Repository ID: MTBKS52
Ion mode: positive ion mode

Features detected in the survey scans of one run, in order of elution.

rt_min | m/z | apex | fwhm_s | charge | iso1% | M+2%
10.91 | 595.277 | 1.8e1 | 6 | - | - | -
10.91 | 241.887 | 1.7e1 | 3 | - | - | -
10.92 | 278.221 | 7.2e1 | 6 | - | - | -
10.93 | 577.278 | 5.0e1 | 5 | - | - | -
10.93 | 158.000 | 1.3e1 | 4 | - | - | -
10.94 | 111.983 | 1.8e1 | 9 | - | - | -
10.95 | 241.881 | 1.8e1 | 4 | - | - | -
10.98 | 494.313 | 1.6e1 | 4 | - | - | -
10.98 | 100.508 | 3.6e1 | 26 | - | - | -
10.98 | 143.965 | 2.3e1 | 3 | - | - | -
10.99 | 278.218 | 6.8e1 | 6 | - | - | -
10.99 | 333.134 | 1.8e1 | 6 | - | - | -
10.99 | 101.073 | 1.5e1 | 7 | - | - | -
11.00 | 110.018 | 4.6e1 | 141 | - | - | -
11.02 | 184.985 | 2.9e1 | 10 | - | - | -
11.04 | 577.276 | 3.7e1 | 9 | - | - | -
11.04 | 115.963 | 2.2e1 | 3 | - | - | -
11.05 | 186.959 | 3.3e1 | 11 | - | - | -
11.07 | 130.964 | 2.3e1 | 5 | - | - | -
11.07 | 467.135 | 1.4e1 | 6 | - | - | -
11.08 | 1009.497 | 2.2e1 | 12 | - | - | -
11.08 | 112.516 | 1.7e1 | 11 | - | - | -
11.09 | 154.991 | 2.2e1 | 8 | - | - | -
11.09 | 117.964 | 1.4e1 | 5 | - | - | -
11.09 | 130.968 | 2.8e1 | 11 | - | - | -
11.10 | 487.241 | 6.8e1 | 4 | - | - | -
11.10 | 259.201 | 1.6e1 | 6 | - | - | -
11.11 | 158.003 | 1.6e1 | 4 | - | - | -
11.12 | 100.507 | 3.4e1 | 9 | - | - | -
11.13 | 470.236 | 1.5e1 | 3 | - | - | -
11.14 | 527.242 | 4.0e1 | 5 | - | - | -
11.14 | 115.965 | 2.3e1 | 7 | - | - | -
11.15 | 184.984 | 2.2e1 | 4 | - | - | -
11.15 | 559.160 | 2.1e1 | 4 | - | - | -
11.15 | 337.271 | 5.8e1 | 4 | - | - | -
11.15 | 139.987 | 3.7e1 | 29 | - | - | -
11.15 | 291.192 | 2.4e1 | 6 | - | - | -
11.17 | 337.276 | 6.2e1 | 4 | - | - | -
11.17 | 241.881 | 2.4e1 | 6 | - | - | -
11.19 | 558.160 | 2.8e1 | 8 | - | - | -
11.20 | 469.231 | 3.5e1 | 13 | - | - | -
11.20 | 240.100 | 2.7e1 | 6 | - | - | -
11.20 | 452.241 | 4.8e1 | 11 | 1 | 30 | -
11.20 | 488.253 | 2.2e1 | 3 | - | - | -
11.21 | 128.954 | 3.5e1 | 8 | - | - | -
11.21 | 506.257 | 2.7e1 | 6 | - | - | -
11.22 | 278.626 | 1.5e1 | 3 | - | - | -
11.22 | 112.519 | 1.4e1 | 11 | - | - | -
11.23 | 527.232 | 4.3e1 | 7 | - | - | -
11.24 | 487.246 | 7.5e1 | 7 | - | - | -
11.24 | 488.238 | 2.2e1 | 2 | - | - | -
11.24 | 112.514 | 2.0e1 | 3 | - | - | -
11.25 | 112.960 | 1.3e1 | 4 | - | - | -
11.26 | 596.312 | 2.8e1 | 5 | - | - | -
11.27 | 497.306 | 5.9e1 | 12 | - | - | -
11.27 | 633.198 | 5.4e1 | 12 | 1 | 42 | 109
11.27 | 546.352 | 2.7e1 | 6 | - | - | -
11.27 | 157.999 | 1.3e1 | 4 | - | - | -
11.29 | 355.282 | 1.9e1 | 10 | - | - | -
11.30 | 580.287 | 5.8e1 | 3 | - | - | -
11.30 | 498.300 | 1.4e1 | 4 | - | - | -
11.31 | 412.214 | 2.7e1 | 7 | - | - | -
11.31 | 568.226 | 1.6e1 | 5 | - | - | -
11.32 | 182.977 | 2.6e1 | 4 | - | - | -
11.32 | 140.996 | 1.5e1 | 7 | - | - | -
11.32 | 111.981 | 1.4e1 | 7 | - | - | -
11.33 | 158.962 | 7.0e1 | 25 | - | - | -
11.33 | 261.218 | 3.8e1 | 4 | - | - | -
11.33 | 184.984 | 2.5e1 | 12 | - | - | -
11.34 | 632.199 | 3.1e1 | 4 | - | - | -
11.34 | 112.516 | 1.9e1 | 16 | - | - | -
11.34 | 521.908 | 1.4e1 | 3 | - | - | -
11.35 | 128.952 | 2.8e1 | 8 | - | - | -
11.37 | 141.962 | 5.7e1 | 11 | - | - | -
11.37 | 635.201 | 4.4e1 | 7 | - | - | -
11.38 | 158.959 | 5.8e1 | 5 | - | - | -
11.39 | 143.958 | 3.0e1 | 5 | - | - | -
11.39 | 410.196 | 1.6e1 | 4 | - | - | -
11.40 | 275.205 | 3.1e1 | 3 | - | - | -
11.40 | 229.052 | 2.1e1 | 6 | - | - | -
11.41 | 259.203 | 3.7e1 | 6 | 1 | 22 | -
11.41 | 546.358 | 3.2e1 | 7 | - | - | -
11.41 | 115.963 | 2.2e1 | 11 | - | - | -
11.42 | 580.278 | 5.6e1 | 3 | 1 | 41 | -
11.42 | 505.257 | 5.4e1 | 7 | 1 | 34 | -
11.42 | 460.280 | 4.2e1 | 6 | - | - | -
11.42 | 546.366 | 3.6e1 | 4 | - | - | -
11.42 | 559.175 | 2.5e1 | 8 | - | - | -
11.42 | 530.252 | 2.1e1 | 4 | - | - | -
11.42 | 634.200 | 1.9e1 | 7 | - | - | -
11.42 | 500.278 | 1.3e1 | 6 | - | - | -
11.42 | 529.260 | 3.5e1 | 4 | - | - | -
11.42 | 983.553 | 2.9e1 | 4 | - | - | -
11.43 | 524.292 | 2.3e1 | 3 | - | - | -
11.43 | 293.213 | 2.0e1 | 9 | - | - | -
11.44 | 508.277 | 3.9e1 | 5 | - | - | -
11.44 | 525.770 | 2.0e1 | 4 | - | - | -
11.44 | 701.373 | 1.5e1 | 5 | - | - | -
11.45 | 488.242 | 7.4e1 | 5 | - | - | -
11.45 | 1011.506 | 2.2e1 | 6 | - | - | -
11.45 | 523.744 | 1.4e1 | 3 | - | - | -
11.46 | 507.266 | 7.4e1 | 9 | - | - | -
11.46 | 542.316 | 3.0e1 | 4 | - | - | -
11.46 | 997.636 | 1.6e1 | 4 | - | - | -
11.46 | 565.189 | 1.3e1 | 2 | - | - | -
11.47 | 452.240 | 6.4e1 | 12 | - | - | -
11.47 | 527.237 | 3.7e1 | 5 | - | - | -
11.47 | 471.142 | 3.1e1 | 7 | - | - | -
11.47 | 288.629 | 2.3e1 | 3 | - | - | -
11.47 | 130.969 | 2.0e1 | 6 | - | - | -
11.47 | 540.749 | 1.9e1 | 3 | - | - | -
11.47 | 473.147 | 1.5e1 | 7 | - | - | -
11.47 | 541.765 | 1.3e1 | 3 | - | - | -
11.48 | 412.208 | 3.9e1 | 13 | - | - | -
11.48 | 558.173 | 3.1e1 | 4 | - | - | -
11.48 | 186.954 | 2.3e1 | 5 | - | - | -
11.48 | 101.071 | 1.5e1 | 4 | - | - | -
11.48 | 241.885 | 1.4e1 | 4 | - | - | -
11.48 | 275.199 | 2.8e1 | 6 | - | - | -
11.49 | 529.240 | 2.6e1 | 3 | - | - | -
11.49 | 560.188 | 2.5e1 | 6 | - | - | -
11.49 | 637.197 | 1.5e1 | 4 | - | - | -
11.49 | 530.261 | 1.3e1 | 6 | - | - | -
11.50 | 336.262 | 7.3e1 | 12 | - | - | -
11.50 | 139.988 | 3.4e1 | 12 | - | - | -
11.50 | 186.961 | 2.9e1 | 7 | - | - | -
11.50 | 278.625 | 1.4e1 | 5 | - | - | -
11.52 | 490.268 | 1.3e1 | 6 | - | - | -
11.53 | 497.307 | 3.7e1 | 8 | - | - | -
11.53 | 992.585 | 3.7e1 | 4 | - | - | -
11.53 | 1051.599 | 3.5e1 | 3 | - | - | -
11.53 | 533.343 | 2.9e1 | 6 | - | - | -
11.53 | 569.231 | 2.9e1 | 4 | - | - | -
11.53 | 581.288 | 1.9e1 | 5 | - | - | -
11.53 | 1075.487 | 1.6e1 | 2 | - | - | -
11.53 | 506.250 | 1.4e1 | 4 | - | - | -
11.54 | 568.225 | 4.2e1 | 9 | - | - | -
11.54 | 571.235 | 2.2e1 | 5 | - | - | -
11.54 | 113.016 | 1.3e1 | 6 | - | - | -
11.55 | 471.237 | 3.2e1 | 7 | - | - | -
11.55 | 334.248 | 3.0e1 | 5 | - | - | -
11.56 | 527.246 | 3.7e1 | 4 | - | - | -
11.56 | 229.047 | 1.9e1 | 5 | - | - | -
11.57 | 560.175 | 3.5e1 | 7 | - | - | -
11.57 | 471.139 | 2.5e1 | 6 | - | - | -
11.58 | 505.253 | 4.2e1 | 6 | - | - | -
11.58 | 288.640 | 1.5e1 | 4 | - | - | -
11.59 | 259.206 | 3.6e1 | 5 | - | - | -
11.59 | 287.630 | 1.9e1 | 3 | - | - | -
11.60 | 186.976 | 1.7e1 | 3 | - | - | -
11.60 | 565.186 | 1.6e1 | 4 | - | - | -
11.62 | 569.238 | 2.5e1 | 7 | - | - | -
11.62 | 140.993 | 1.6e1 | 5 | - | - | -
11.63 | 580.287 | 4.4e1 | 14 | - | - | -
11.63 | 130.968 | 1.8e1 | 16 | - | - | -
11.64 | 110.017 | 3.3e1 | 12 | - | - | -
11.64 | 143.961 | 2.3e1 | 6 | - | - | -
11.64 | 229.147 | 1.3e1 | 4 | - | - | -
11.66 | 597.304 | 7.0e1 | 14 | - | - | -
11.66 | 532.341 | 5.6e1 | 5 | - | - | -
11.67 | 139.990 | 3.6e1 | 7 | - | - | -
11.67 | 571.230 | 2.0e1 | 8 | - | - | -
11.67 | 637.201 | 1.7e1 | 5 | - | - | -
11.67 | 112.518 | 1.6e1 | 9 | - | - | -
11.67 | 243.885 | 1.3e1 | 5 | - | - | -
11.68 | 632.194 | 2.2e1 | 4 | - | - | -
11.68 | 241.880 | 2.1e1 | 5 | - | - | -
11.70 | 115.966 | 2.9e1 | 20 | - | - | -
11.70 | 141.959 | 4.8e1 | 11 | - | - | -
11.70 | 111.519 | 3.3e1 | 54 | - | - | -
11.70 | 143.959 | 2.8e1 | 8 | - | - | -
11.71 | 598.305 | 2.3e1 | 11 | - | - | -
11.72 | 112.516 | 1.6e1 | 5 | - | - | -
11.74 | 115.962 | 2.5e1 | 7 | - | - | -
11.74 | 128.951 | 2.3e1 | 10 | - | - | -
11.75 | 651.215 | 1.8e1 | 5 | - | - | -
11.75 | 366.374 | 1.8e1 | 7 | - | - | -
11.75 | 113.014 | 1.7e1 | 9 | - | - | -
11.76 | 619.282 | 1.3e1 | 7 | - | - | -
11.77 | 156.991 | 1.3e1 | 4 | - | - | -
11.79 | 186.963 | 3.2e1 | 3 | - | - | -
11.79 | 366.365 | 2.3e1 | 4 | - | - | -
11.80 | 158.959 | 4.9e1 | 4 | - | - | -
11.80 | 497.344 | 3.4e1 | 3 | - | - | -
11.81 | 143.963 | 3.8e1 | 6 | - | - | -
11.81 | 184.989 | 2.6e1 | 8 | - | - | -
11.81 | 580.305 | 2.0e1 | 5 | - | - | -
11.81 | 158.001 | 1.3e1 | 3 | - | - | -
11.82 | 141.960 | 5.4e1 | 7 | - | - | -
11.84 | 261.217 | 2.7e1 | 5 | - | - | -
11.85 | 507.271 | 4.4e1 | 16 | - | - | -
11.86 | 471.241 | 4.1e1 | 4 | - | - | -
11.86 | 140.996 | 2.0e1 | 11 | - | - | -
11.86 | 487.146 | 1.7e1 | 5 | - | - | -
11.86 | 660.489 | 1.9e1 | 7 | - | - | -
11.87 | 186.958 | 3.3e1 | 4 | - | - | -
11.88 | 471.250 | 3.7e1 | 9 | - | - | -
11.88 | 128.953 | 2.6e1 | 6 | - | - | -
11.88 | 529.251 | 2.1e1 | 5 | - | - | -
11.88 | 366.368 | 1.7e1 | 3 | - | - | -
